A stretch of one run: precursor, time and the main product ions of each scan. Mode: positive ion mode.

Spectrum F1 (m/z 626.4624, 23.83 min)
minor: [83.0828 / 85.0680 / 85.1009 / 99.1167 / 100.1318 / 125.1342 / 159.0776 / 177.0922 / 183.0717 / 191.1050 / 193.0874 / 195.1825 / 196.1047 / 212.1033 / 223.2620 / 225.1120 / 237.1115 / 238.1187 / 247.1020 / 249.1111 / 253.1044 / 255.1242 / 256.1362 / 277.1058 / 278.1048 / 295.1186 / 296.1144 / 314.1297 / 315.1360 / 318.1839 / 330.1577 / 330.2244 / 331.1583 / 445.4895]
major: [195.1024 / 313.1279]

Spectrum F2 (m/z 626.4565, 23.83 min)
minor: [71.0848 / 85.0658 / 113.1334 / 125.1397 / 139.1464 / 151.0968 / 177.0876 / 183.0610 / 196.1038 / 197.1077 / 207.1038 / 211.0983 / 212.0937 / 215.0421 / 231.1042 / 237.1129 / 238.1057 / 249.1118 / 253.1080 / 254.1071 / 255.1246 / 277.1052 / 278.1046 / 295.1151 / 296.1198 / 314.1341 / 330.1555 / 331.1864]
major: [195.1012 / 313.1288]

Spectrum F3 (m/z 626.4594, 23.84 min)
minor: [71.0844 / 85.0648 / 85.1000 / 97.1010 / 111.1191 / 125.1340 / 131.0845 / 139.1469 / 165.8560 / 177.0994 / 193.0890 / 195.1853 / 195.9938 / 196.1042 / 229.1111 / 231.0976 / 237.1160 / 249.1079 / 253.1045 / 254.1136 / 259.1011 / 277.1094 / 278.1176 / 295.1177 / 314.1318 / 330.1548 / 331.1527]
major: [195.1014 / 313.1272]

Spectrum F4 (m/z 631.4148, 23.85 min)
minor: [275.0861 / 336.1082]
major: [335.1093 / 631.4124]

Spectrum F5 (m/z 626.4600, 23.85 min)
minor: [71.0888 / 85.0679 / 85.0996 / 97.1009 / 111.1192 / 121.0643 / 125.1312 / 131.1060 / 149.0983 / 153.1675 / 177.0878 / 178.0891 / 185.1011 / 193.0885 / 196.1034 / 211.0970 / 219.1003 / 231.0994 / 235.0888 / 237.1130 / 253.2473 / 255.1256 / 256.1314 / 259.0972 / 277.1060 / 295.1192 / 314.1294 / 315.1338 / 330.1612 / 330.3362 / 331.1518]
major: [195.1033 / 253.1065 / 313.1294]

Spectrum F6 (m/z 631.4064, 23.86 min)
minor: [283.2881 / 336.1564]
major: [335.1092 / 631.4146]

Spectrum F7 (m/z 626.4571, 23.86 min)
minor: [85.0655 / 97.0999 / 111.1205 / 125.1423 / 133.0863 / 139.1683 / 149.0869 / 159.0777 / 177.0918 / 193.0878 / 196.1055 / 203.1261 / 211.0980 / 231.1053 / 237.1127 / 249.1102 / 253.1076 / 255.1246 / 259.0942 / 277.1048 / 295.1145 / 311.3130 / 312.1402 / 314.1337 / 330.1529 / 331.1579]
major: [195.1025 / 313.1299]

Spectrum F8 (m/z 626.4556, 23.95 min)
minor: [97.1027 / 111.1200 / 167.0864 / 177.0948 / 183.0639 / 196.1009 / 231.1099 / 237.1102 / 249.1189 / 253.1120 / 255.1207 / 295.1202 / 296.1183 / 314.1333 / 330.1622 / 331.1508]
major: [195.1012 / 277.1065 / 313.1274]

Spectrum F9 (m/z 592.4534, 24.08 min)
minor: [83.0827 / 85.0986 / 97.0990 / 99.1175 / 111.1159 / 119.0849 / 121.0749 / 127.1449 / 135.0811 / 139.1530 / 153.1632 / 165.0931 / 177.1191 / 195.1013 / 195.1861 / 215.1100 / 234.1260 / 261.1104 / 296.1497 / 345.1871 / 375.2552]
major: [81.0335 / 233.1193 / 279.1239 / 280.1259]

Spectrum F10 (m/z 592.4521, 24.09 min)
minor: [83.0848 / 85.1043 / 97.1002 / 111.1162 / 113.1303 / 119.0859 / 125.1333 / 131.0856 / 135.0822 / 139.1486 / 147.0762 / 165.0928 / 177.0929 / 187.1119 / 193.0861 / 195.0987 / 197.0970 / 215.1077 / 234.1246 / 251.1259 / 261.1148 / 269.2394 / 280.1295 / 296.1506 / 297.1551 / 521.3829]
major: [81.0328 / 233.1166 / 279.1241]

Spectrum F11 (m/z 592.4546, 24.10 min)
minor: [71.0879 / 81.0685 / 83.0828 / 85.1011 / 97.1007 / 99.1123 / 107.0845 / 111.1172 / 113.1326 / 119.0879 / 123.0756 / 125.1355 / 135.0791 / 139.0735 / 139.1494 / 145.1055 / 153.1636 / 165.0904 / 177.0526 / 187.1125 / 193.0833 / 195.0995 / 215.1069 / 216.1381 / 234.1241 / 235.1243 / 243.1041 / 251.1311 / 261.1113 / 262.1154 / 280.1306 / 281.1252 / 296.1467]
major: [81.0342 / 233.1179 / 279.1230]

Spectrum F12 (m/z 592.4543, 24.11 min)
minor: [83.0838 / 85.0988 / 97.0998 / 99.1152 / 111.1179 / 113.1385 / 114.1343 / 119.0884 / 121.0634 / 125.1409 / 127.1493 / 135.0793 / 139.0744 / 139.1523 / 143.0834 / 153.1619 / 159.0948 / 165.0944 / 177.0541 / 187.1143 / 195.1016 / 211.0977 / 215.1037 / 216.1123 / 223.2453 / 234.1210 / 243.0982 / 251.1330 / 261.1166 / 262.1127 / 280.1300 / 281.1226 / 296.1457]
major: [81.0337 / 233.1184 / 279.1239]

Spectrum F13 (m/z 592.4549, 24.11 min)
minor: [69.0692 / 71.0839 / 83.0836 / 85.1020 / 97.1007 / 99.1178 / 111.1152 / 113.1336 / 119.0865 / 121.0621 / 125.1322 / 135.0812 / 139.1519 / 147.0811 / 153.1655 / 165.0536 / 165.0900 / 167.2029 / 187.1149 / 189.1301 / 195.1010 / 211.0947 / 215.1070 / 234.1215 / 243.1044 / 251.1272 / 261.1115 / 278.1426 / 280.1284 / 281.1273 / 296.1467 / 296.2065 / 297.1581]
major: [81.0328 / 233.1184 / 279.1224]

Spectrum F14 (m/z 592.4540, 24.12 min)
minor: [71.0842 / 83.0861 / 85.1007 / 97.1002 / 99.1217 / 111.1173 / 112.1196 / 119.0859 / 125.1351 / 126.1370 / 127.1474 / 135.0800 / 139.1489 / 147.0814 / 153.1566 / 159.1191 / 165.0903 / 171.0786 / 177.0957 / 187.1158 / 195.0981 / 197.1026 / 215.1052 / 223.2368 / 234.1228 / 235.1281 / 243.1053 / 251.1285 / 261.1101 / 262.1224 / 278.1327 / 280.1255 / 296.1456]
major: [81.0328 / 233.1171 / 279.1233]

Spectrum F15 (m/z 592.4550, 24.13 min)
minor: [71.0843 / 83.0866 / 85.0999 / 97.0996 / 99.1203 / 111.1167 / 113.1325 / 119.0896 / 121.0644 / 121.0995 / 125.1333 / 127.1537 / 135.0804 / 139.1557 / 153.1621 / 159.0772 / 165.0602 / 165.0914 / 169.0928 / 177.0855 / 187.1132 / 189.1027 / 195.1078 / 197.0955 / 215.1097 / 216.1109 / 234.1176 / 251.1285 / 261.1102 / 281.1317 / 296.1525 / 504.1328]
major: [81.0326 / 233.1177 / 279.1250 / 280.1263]

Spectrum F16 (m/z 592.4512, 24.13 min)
minor: [71.0839 / 83.0849 / 85.1005 / 95.0839 / 97.1005 / 111.1156 / 113.1295 / 119.0832 / 121.0657 / 121.1005 / 125.1301 / 127.1507 / 139.1483 / 153.1661 / 159.1166 / 165.0943 / 177.0582 / 183.2202 / 187.1139 / 188.1124 / 195.1014 / 197.0965 / 215.1063 / 234.1213 / 243.1016 / 251.1255 / 261.1107 / 262.1199 / 278.1406 / 296.1564 / 296.2040]
major: [81.0338 / 135.0804 / 233.1188 / 279.1235 / 280.1279]

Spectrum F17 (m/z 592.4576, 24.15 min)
minor: [69.0646 / 71.0861 / 83.0826 / 85.1001 / 93.0579 / 97.1000 / 107.0961 / 111.1166 / 113.1327 / 119.0897 / 121.0640 / 122.0834 / 125.1300 / 127.1527 / 135.0825 / 136.0800 / 141.1629 / 147.0812 / 165.0899 / 177.0546 / 187.1174 / 193.0824 / 195.0999 / 215.1051 / 216.1107 / 234.1236 / 251.1250 / 252.1297 / 261.1176 / 262.1208 / 280.1248 / 281.1351 / 296.1499]
major: [81.0334 / 233.1181 / 279.1236]

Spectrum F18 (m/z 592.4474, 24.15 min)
minor: [71.0853 / 83.0859 / 85.1026 / 91.0539 / 95.0876 / 97.1002 / 111.1163 / 113.1323 / 119.0887 / 121.1084 / 123.0812 / 125.1336 / 127.1489 / 135.0812 / 139.0886 / 139.1446 / 141.1633 / 165.0505 / 165.0954 / 187.1094 / 193.0945 / 195.0980 / 215.1080 / 234.1219 / 243.1009 / 251.1234 / 253.1258 / 261.1111 / 280.1286 / 296.1543 / 296.3297 / 385.3599 / 523.4427]
major: [81.0338 / 233.1188 / 279.1237]

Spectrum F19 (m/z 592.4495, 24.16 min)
minor: [71.0849 / 83.0838 / 85.0646 / 85.1030 / 97.1026 / 99.1186 / 111.1149 / 113.1361 / 114.1378 / 125.1307 / 127.1503 / 135.0825 / 139.1455 / 145.1060 / 151.0753 / 156.8117 / 159.0821 / 165.0890 / 187.1107 / 195.1064 / 197.2203 / 215.1088 / 234.1190 / 243.0982 / 251.1297 / 261.1163 / 278.1510 / 280.1851 / 281.1589 / 296.1507 / 296.2030 / 335.2927]
major: [81.0331 / 233.1170 / 279.1236 / 280.1261]

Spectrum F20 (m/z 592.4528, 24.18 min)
minor: [71.0864 / 83.0810 / 85.0990 / 97.1014 / 99.1152 / 111.1153 / 113.1304 / 119.0838 / 121.0636 / 123.0738 / 125.1361 / 135.0785 / 136.0840 / 139.1458 / 153.1668 / 165.0527 / 165.0908 / 187.1142 / 195.1007 / 197.0984 / 205.1210 / 215.1049 / 234.1193 / 234.1861 / 235.1320 / 243.1033 / 251.1252 / 261.1133 / 280.1274 / 296.1540 / 335.2729 / 356.1839 / 378.4147]
major: [81.0337 / 233.1177 / 279.1223]

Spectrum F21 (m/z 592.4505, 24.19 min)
minor: [71.0838 / 83.0842 / 83.1058 / 85.1003 / 97.1000 / 97.1309 / 99.1144 / 111.1181 / 113.1312 / 119.0887 / 121.0650 / 125.1341 / 127.1490 / 135.0819 / 140.1493 / 153.1632 / 165.0514 / 165.0905 / 181.1944 / 187.1117 / 189.0861 / 193.0929 / 195.1077 / 196.1004 / 215.1099 / 223.2513 / 243.1042 / 251.1225 / 261.1076 / 280.1266 / 281.1384 / 296.1556]
major: [81.0326 / 233.1178 / 234.1207 / 279.1233]

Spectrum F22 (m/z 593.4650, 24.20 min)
minor: [69.0737 / 71.0847 / 82.0390 / 83.0828 / 85.0642 / 85.1003 / 97.1022 / 111.1160 / 119.0891 / 121.0645 / 121.1019 / 125.1327 / 127.1480 / 135.0801 / 145.1018 / 153.1630 / 165.0941 / 177.0543 / 177.0919 / 187.1131 / 195.1086 / 209.2291 / 211.0992 / 215.1063 / 234.1228 / 235.1241 / 243.0999 / 251.1248 / 261.1137 / 281.1238 / 296.1466 / 574.4730]
major: [81.0331 / 233.1158 / 279.1220 / 280.1249]

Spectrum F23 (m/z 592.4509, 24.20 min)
minor: [71.0844 / 82.0385 / 83.0833 / 85.1010 / 97.1047 / 99.1198 / 111.1162 / 121.0636 / 121.0986 / 125.1339 / 127.1514 / 135.0813 / 135.1105 / 139.1432 / 147.0816 / 149.0974 / 153.1705 / 159.0829 / 165.0945 / 177.0904 / 187.1145 / 195.1012 / 196.0989 / 197.0920 / 197.2251 / 211.1010 / 215.1063 / 234.1233 / 243.1021 / 251.1323 / 261.1149 / 280.1265 / 281.1289]
major: [81.0334 / 233.1166 / 279.1242]

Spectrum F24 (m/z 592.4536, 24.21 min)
minor: [71.0858 / 82.0372 / 85.1028 / 97.1057 / 99.1160 / 111.1159 / 119.0834 / 121.0661 / 125.1385 / 127.1513 / 135.0797 / 136.0953 / 139.1482 / 147.0833 / 153.1637 / 165.0546 / 165.0910 / 167.1756 / 177.0664 / 187.1100 / 195.1026 / 197.2176 / 205.1345 / 215.1078 / 216.1066 / 234.1208 / 235.1313 / 243.0961 / 251.1287 / 261.1117 / 280.1291 / 281.1275 / 296.1492]
major: [81.0326 / 233.1176 / 279.1227]

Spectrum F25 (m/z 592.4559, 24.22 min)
minor: [71.0854 / 82.0432 / 83.0866 / 85.1017 / 97.1008 / 99.1142 / 111.1166 / 113.1313 / 119.0865 / 121.0613 / 125.1330 / 127.1490 / 135.0812 / 139.1489 / 141.1639 / 145.1013 / 147.0779 / 153.1616 / 165.0529 / 165.0944 / 177.0504 / 187.1114 / 193.0816 / 195.1022 / 215.1082 / 216.1105 / 234.1219 / 243.1064 / 251.1290 / 261.1149 / 281.1284 / 296.1478]
major: [81.0332 / 233.1180 / 279.1246 / 280.1309]

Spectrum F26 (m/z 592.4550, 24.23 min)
minor: [71.0858 / 82.0372 / 83.0866 / 85.0627 / 85.1017 / 97.1002 / 99.1192 / 111.1183 / 113.1324 / 119.0880 / 121.0651 / 125.1305 / 127.1497 / 135.0817 / 153.1624 / 154.1647 / 165.0929 / 177.0572 / 177.0891 / 187.1133 / 195.1000 / 205.1216 / 211.1006 / 215.1074 / 234.1234 / 235.1489 / 243.1041 / 251.1278 / 261.1118 / 262.1168 / 280.1254 / 281.1292 / 296.1497]
major: [81.0336 / 233.1180 / 279.1230]

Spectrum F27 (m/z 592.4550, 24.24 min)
minor: [69.0681 / 71.0851 / 82.0367 / 83.0863 / 85.0641 / 85.1021 / 97.1017 / 99.1157 / 111.1153 / 113.1315 / 119.0865 / 121.0681 / 125.1347 / 127.1448 / 135.0798 / 139.0728 / 139.1517 / 143.0881 / 145.1020 / 147.0802 / 153.1614 / 165.0916 / 187.1123 / 195.1012 / 215.1086 / 216.1110 / 234.1205 / 243.1020 / 251.1236 / 261.1137 / 262.1141 / 280.1281 / 296.1512]
major: [81.0340 / 233.1184 / 279.1230]

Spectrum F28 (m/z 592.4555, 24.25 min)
minor: [71.0851 / 83.0863 / 85.0685 / 85.1007 / 86.1010 / 97.1026 / 99.1180 / 111.1171 / 113.1337 / 119.0858 / 121.0660 / 125.1333 / 127.1512 / 135.0804 / 136.0822 / 139.1514 / 145.1039 / 147.0769 / 153.1620 / 159.0806 / 159.1139 / 165.0930 / 177.0549 / 187.1142 / 195.1010 / 215.1054 / 234.1234 / 243.1036 / 251.1264 / 261.1132 / 280.1272 / 281.1324 / 296.1486]
major: [81.0337 / 233.1179 / 279.1234]

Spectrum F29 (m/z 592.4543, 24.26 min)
minor: [69.0692 / 71.0846 / 82.0372 / 83.0854 / 85.1014 / 97.1019 / 99.1165 / 111.1168 / 113.1321 / 119.0868 / 121.0645 / 125.1327 / 127.1466 / 135.0817 / 136.0807 / 139.1468 / 153.1629 / 159.0782 / 165.0538 / 165.0935 / 187.1122 / 195.1029 / 197.0947 / 205.1193 / 215.1068 / 234.1224 / 243.1037 / 251.1300 / 261.1125 / 262.1061 / 280.1261 / 281.1273 / 296.1452]
major: [81.0338 / 233.1182 / 279.1235]

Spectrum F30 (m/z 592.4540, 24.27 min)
minor: [69.0685 / 71.0851 / 83.0829 / 85.0698 / 85.1003 / 95.0858 / 97.0999 / 99.1166 / 111.1173 / 113.1321 / 119.0857 / 121.0626 / 125.1333 / 127.1488 / 135.0805 / 139.1469 / 145.0984 / 153.1650 / 159.0814 / 165.0903 / 177.0938 / 187.1112 / 195.1013 / 197.0945 / 197.2250 / 215.1059 / 234.1213 / 243.1004 / 251.1300 / 261.1126 / 280.1263 / 281.1316 / 296.1437]
major: [81.0333 / 233.1174 / 279.1234]

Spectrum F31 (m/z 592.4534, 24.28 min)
minor: [69.0694 / 71.0875 / 82.0370 / 83.0852 / 85.1022 / 97.1014 / 99.1183 / 111.1162 / 113.1319 / 119.0863 / 121.0661 / 125.1335 / 127.1477 / 135.0827 / 136.0862 / 139.1486 / 153.1640 / 165.0897 / 166.0901 / 167.1749 / 177.0521 / 177.0859 / 187.1130 / 189.0931 / 195.1009 / 215.1070 / 234.1203 / 235.1193 / 243.1029 / 251.1274 / 261.1113 / 280.1243 / 296.1463]
major: [81.0342 / 233.1187 / 279.1245]

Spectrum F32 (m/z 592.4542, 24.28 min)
minor: [69.0684 / 71.0834 / 83.0862 / 85.1005 / 97.1030 / 99.1174 / 111.1179 / 113.1342 / 119.0842 / 125.1308 / 127.1473 / 135.0797 / 139.1480 / 139.1712 / 141.1669 / 147.0814 / 153.1612 / 165.0911 / 173.0918 / 177.0567 / 177.0866 / 187.1144 / 195.1011 / 197.0969 / 209.2279 / 215.1090 / 216.1168 / 234.1205 / 243.1041 / 251.1259 / 261.1131 / 280.1248 / 296.1480]
major: [81.0335 / 233.1178 / 279.1236]

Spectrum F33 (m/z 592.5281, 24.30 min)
minor: [69.0694 / 71.0872 / 82.0375 / 83.0860 / 85.0646 / 85.0992 / 97.1014 / 99.1170 / 111.1161 / 113.1309 / 119.0878 / 121.0640 / 121.1008 / 125.1358 / 127.1476 / 135.0802 / 139.1481 / 153.1622 / 165.0530 / 165.0920 / 167.1779 / 187.1123 / 193.0874 / 195.1038 / 211.0966 / 215.1098 / 216.1152 / 234.1186 / 243.1053 / 251.1287 / 261.1137 / 280.1276 / 296.1520]
major: [81.0337 / 233.1174 / 279.1233]

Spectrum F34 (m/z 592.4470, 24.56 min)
minor: [71.0833 / 83.0855 / 85.1001 / 97.1002 / 99.1140 / 111.1176 / 117.0723 / 119.0870 / 121.0646 / 125.1309 / 135.0788 / 139.1431 / 147.0830 / 155.1803 / 165.0907 / 167.0828 / 167.2029 / 177.0538 / 189.0915 / 195.0961 / 197.0936 / 215.1110 / 234.1203 / 235.1197 / 251.1350 / 261.1148 / 278.1449 / 279.1865 / 280.1302 / 280.2063 / 296.1395 / 464.4655 / 521.3801]
major: [81.0347 / 233.1180 / 279.1221]

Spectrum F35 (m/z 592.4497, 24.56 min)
minor: [71.0877 / 81.0692 / 82.0384 / 83.0849 / 97.1074 / 99.1212 / 111.1180 / 113.1294 / 121.0645 / 125.1315 / 135.0797 / 135.1248 / 138.8849 / 139.1471 / 141.1655 / 165.0913 / 167.1745 / 187.1104 / 193.0802 / 194.1062 / 195.0977 / 196.0992 / 215.1092 / 234.1177 / 235.1179 / 251.1367 / 261.1092 / 278.1398 / 296.1568 / 482.9973 / 539.3707 / 540.4210]
major: [81.0331 / 233.1202 / 279.1219 / 280.1212]

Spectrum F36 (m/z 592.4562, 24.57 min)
minor: [57.0688 / 71.0885 / 81.0687 / 82.0427 / 83.0836 / 97.1003 / 99.1160 / 111.1161 / 113.1326 / 119.0868 / 121.0629 / 125.1351 / 127.1520 / 135.0808 / 139.1451 / 143.1019 / 147.0757 / 153.1690 / 165.0865 / 187.1090 / 195.1046 / 197.1029 / 197.2335 / 205.1264 / 215.1082 / 234.1180 / 251.1303 / 261.1125 / 278.1413 / 296.1402 / 521.3915 / 540.4412]
major: [81.0332 / 233.1175 / 279.1231 / 280.1271]

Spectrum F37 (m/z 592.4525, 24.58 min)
minor: [71.0849 / 83.0863 / 85.1023 / 97.0974 / 99.1157 / 111.1194 / 113.1311 / 119.0824 / 121.0672 / 125.1329 / 127.1463 / 135.0807 / 139.0981 / 139.1496 / 153.1596 / 165.0910 / 177.0582 / 177.0936 / 187.1105 / 195.1075 / 197.1012 / 215.1064 / 216.1102 / 234.1173 / 251.1324 / 252.1341 / 261.1131 / 278.1387 / 279.2428 / 280.1260 / 281.1152 / 539.4261 / 540.4045]
major: [81.0334 / 233.1182 / 279.1245]

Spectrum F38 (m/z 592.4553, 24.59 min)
minor: [71.0843 / 82.0342 / 85.1013 / 91.0513 / 95.0472 / 97.1035 / 99.1162 / 111.1165 / 113.1328 / 119.0819 / 121.0619 / 125.1334 / 127.1463 / 135.0824 / 139.1492 / 147.0792 / 165.0531 / 165.0886 / 195.1006 / 215.1032 / 216.1093 / 234.1206 / 243.0949 / 251.1276 / 261.1129 / 278.1366 / 279.2282 / 280.1223 / 281.1216 / 296.1499 / 510.4099 / 539.4742 / 557.4047]
major: [81.0327 / 233.1171 / 279.1223]

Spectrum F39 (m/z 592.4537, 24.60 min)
minor: [69.0700 / 71.0870 / 83.0865 / 85.1000 / 97.1013 / 99.1185 / 111.1158 / 119.0868 / 121.0645 / 121.1043 / 125.1315 / 127.1504 / 135.0792 / 139.1489 / 141.1654 / 153.1633 / 165.0551 / 165.0938 / 167.1818 / 187.1140 / 195.0976 / 215.1071 / 234.1250 / 235.1290 / 243.1035 / 251.1271 / 261.1127 / 278.1400 / 280.1266 / 281.1212 / 296.1495 / 540.4088 / 557.4102]
major: [81.0332 / 233.1172 / 279.1225]

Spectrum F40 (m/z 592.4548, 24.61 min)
minor: [69.0698 / 71.0837 / 82.0354 / 83.0838 / 85.1025 / 97.1002 / 99.1172 / 111.1173 / 113.1328 / 119.0853 / 121.0635 / 125.1311 / 127.1521 / 135.0827 / 136.0822 / 139.1486 / 147.0802 / 153.1629 / 165.0590 / 165.0904 / 187.1107 / 195.0992 / 211.0929 / 215.1107 / 233.2232 / 234.1220 / 243.0997 / 251.1249 / 261.1163 / 278.1389 / 280.1274 / 296.1469 / 539.4180]
major: [81.0333 / 233.1181 / 279.1228]

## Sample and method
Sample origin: Eremophila saligna
MS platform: micrOTOF-Q II
This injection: setting: eremean; material: leaf extract; phylogenetic clade: ag
Project: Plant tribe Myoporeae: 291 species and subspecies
